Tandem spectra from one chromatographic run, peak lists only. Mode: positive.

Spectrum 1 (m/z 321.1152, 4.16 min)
peak_list = {152.8554: 10, 161.0645: 9, 161.9699: 13, 163.0180: 8, 171.0830: 13, 171.9722: 15, 181.0784: 20, 188.9568: 12, 190.0374: 12, 219.0746: 13, 221.1990: 8, 257.1388: 17, 271.9363: 9, 273.0999: 21, 274.0324: 20, 275.1035: 17, 276.0634: 11, 285.1964: 9, 286.0219: 17, 290.0547: 100, 290.9617: 12, 291.9735: 10, 297.7519: 10, 301.1306: 20, 302.0185: 15, 302.2096: 9, 303.0847: 71, 304.0755: 20}

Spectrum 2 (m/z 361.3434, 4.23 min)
peak_list = {108.0844: 24, 206.9904: 20, 213.0215: 21, 245.1780: 19, 262.9907: 23, 274.1279: 23, 305.9966: 35, 307.2093: 26, 313.0219: 31, 315.9592: 24, 317.0704: 50, 318.1492: 22, 319.8660: 20, 325.1967: 23, 326.0347: 100, 328.1998: 37, 329.2296: 43, 330.1735: 22, 332.2724: 44, 338.7766: 20, 342.1646: 80, 342.3732: 57, 343.9896: 99, 344.8678: 32, 345.0585: 27, 346.0804: 20, 348.0534: 32, 356.2719: 32}

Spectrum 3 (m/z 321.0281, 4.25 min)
peak_list = {120.9905: 8, 128.9286: 7, 134.0677: 11, 160.9169: 9, 161.9781: 15, 165.0226: 11, 181.0757: 7, 189.0847: 8, 190.0688: 14, 195.0004: 11, 219.0889: 18, 233.0098: 11, 244.9900: 8, 256.9756: 17, 257.2648: 9, 263.9907: 7, 272.0328: 9, 274.9283: 8, 275.1188: 11, 277.0168: 9, 285.0599: 11, 290.0076: 100, 291.0996: 9, 291.9187: 7, 301.1384: 29, 302.1202: 12, 303.0789: 78, 304.0343: 10}

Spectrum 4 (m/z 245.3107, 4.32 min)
peak_list = {120.0618: 100, 135.9891: 9, 138.0845: 6, 139.0781: 5, 147.0919: 13, 156.0220: 9, 160.8971: 8, 175.0845: 12, 182.1147: 5, 186.0181: 8, 187.1153: 6, 189.0526: 7, 199.0880: 5, 201.0668: 8, 209.2074: 26, 215.0115: 10, 216.1166: 5, 217.0366: 33, 217.8645: 2, 219.0531: 12, 220.2722: 2, 221.8970: 11, 223.0216: 14, 226.1721: 12, 226.9592: 6, 227.2072: 19, 230.9581: 3, 242.1469: 11}

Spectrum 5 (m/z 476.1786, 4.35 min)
peak_list = {133.0531: 4, 176.8385: 4, 229.0631: 15, 249.9905: 4, 267.9283: 4, 346.0504: 4, 350.9906: 4, 353.1879: 5, 356.0055: 4, 362.1047: 8, 374.0758: 4, 404.0565: 4, 412.7837: 5, 418.9281: 3, 419.1224: 4, 423.9265: 8, 428.8463: 4, 433.8898: 4, 434.9753: 4, 440.0186: 3, 445.2910: 3, 453.1430: 4, 457.2240: 11, 458.2789: 15, 459.1488: 100, 460.1724: 17, 470.1739: 6, 473.9594: 3}

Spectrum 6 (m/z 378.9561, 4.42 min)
peak_list = {147.1155: 31, 172.2090: 13, 192.9815: 31, 248.0218: 14, 263.1479: 12, 265.1075: 13, 279.0580: 20, 286.9765: 47, 295.0952: 26, 303.1156: 23, 307.0846: 15, 309.7722: 34, 313.8453: 24, 315.1739: 23, 321.3344: 13, 324.1469: 14, 333.0891: 64, 333.9801: 57, 335.1856: 15, 345.1780: 14, 349.7097: 21, 354.2095: 19, 356.3659: 15, 357.3033: 16, 359.0540: 100, 360.1293: 62, 360.9940: 58, 362.0014: 18}

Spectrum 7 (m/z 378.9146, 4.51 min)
peak_list = {109.1354: 9, 183.0341: 10, 187.1780: 22, 200.1496: 8, 213.0706: 10, 215.0958: 24, 237.1157: 9, 243.0571: 9, 251.1460: 22, 252.1047: 8, 263.0186: 12, 264.9356: 23, 290.0230: 11, 291.0506: 15, 316.9957: 14, 333.0576: 100, 334.0262: 49, 334.9987: 16, 336.0638: 9, 337.1633: 12, 344.2748: 13, 346.9907: 9, 356.8770: 14, 359.0886: 69, 359.9529: 23, 361.0742: 74, 362.0762: 31, 363.1340: 9}

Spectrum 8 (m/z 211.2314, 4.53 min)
peak_list = {103.0530: 4, 107.0216: 26, 109.1459: 6, 111.0538: 23, 120.9284: 22, 121.1556: 15, 124.9785: 10, 138.0842: 15, 148.1780: 13, 151.1003: 24, 155.0834: 5, 165.0851: 100, 181.0706: 25, 181.9906: 31, 193.0539: 19}

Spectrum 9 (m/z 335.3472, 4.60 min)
peak_list = {163.0804: 68, 172.9564: 9, 173.1417: 10, 178.1146: 12, 180.0532: 15, 217.9664: 11, 233.9480: 14, 236.0530: 12, 238.0017: 9, 241.8343: 17, 248.0218: 9, 249.0081: 11, 253.0108: 11, 259.9594: 10, 272.1483: 12, 273.1581: 29, 275.1136: 10, 276.1698: 17, 278.0440: 9, 289.0941: 32, 290.9619: 27, 294.2424: 16, 305.0699: 100, 316.0624: 32, 316.9860: 23, 317.2437: 9, 318.0878: 9, 319.2767: 11}

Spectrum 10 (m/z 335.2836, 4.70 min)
peak_list = {129.9903: 12, 136.0843: 13, 173.9166: 11, 189.1080: 11, 211.9852: 13, 233.9446: 22, 259.0787: 23, 260.0190: 12, 260.8671: 11, 271.1244: 17, 277.0310: 12, 278.9986: 25, 288.0841: 12, 289.1276: 20, 290.8679: 16, 291.0598: 18, 292.1159: 10, 298.9489: 13, 301.0841: 14, 303.0455: 18, 304.9998: 29, 305.9909: 16, 315.2354: 21, 316.0664: 23, 316.3146: 10, 317.0921: 100, 318.0894: 36, 333.2126: 13}

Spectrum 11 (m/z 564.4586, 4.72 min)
peak_list = {209.1742: 5, 322.1868: 29, 342.9593: 6, 353.2364: 6, 357.8184: 5, 358.0518: 5, 372.9121: 7, 400.9671: 8, 435.2759: 49, 443.8664: 5, 453.2717: 6, 503.0304: 6, 504.9595: 7, 508.3798: 9, 522.7224: 5, 526.7094: 7, 527.0873: 5, 530.3396: 5, 533.0280: 5, 541.3030: 6, 545.0472: 9, 546.2249: 11, 546.6921: 8, 547.1228: 41, 547.2930: 13, 548.2936: 100, 549.2660: 6, 564.4662: 5}

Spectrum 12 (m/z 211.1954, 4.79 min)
peak_list = {106.9595: 33, 123.8655: 43, 127.1469: 47, 133.1460: 27, 136.9904: 46, 151.9901: 26, 165.0519: 32, 166.1141: 35, 175.0890: 49, 182.9581: 24, 184.1470: 44, 191.1469: 42, 193.0220: 100}

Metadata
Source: Fungi
Acquired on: amaZon X
Preparation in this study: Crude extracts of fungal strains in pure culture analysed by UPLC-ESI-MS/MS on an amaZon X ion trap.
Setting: root endosphere isolate
Material: crude extract of pure fungal culture
Method: UPLC-ESI-MS/MS, amaZon X
Dataset: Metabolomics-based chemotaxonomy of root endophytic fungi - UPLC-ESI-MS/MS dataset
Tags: Endophytes, Fungi
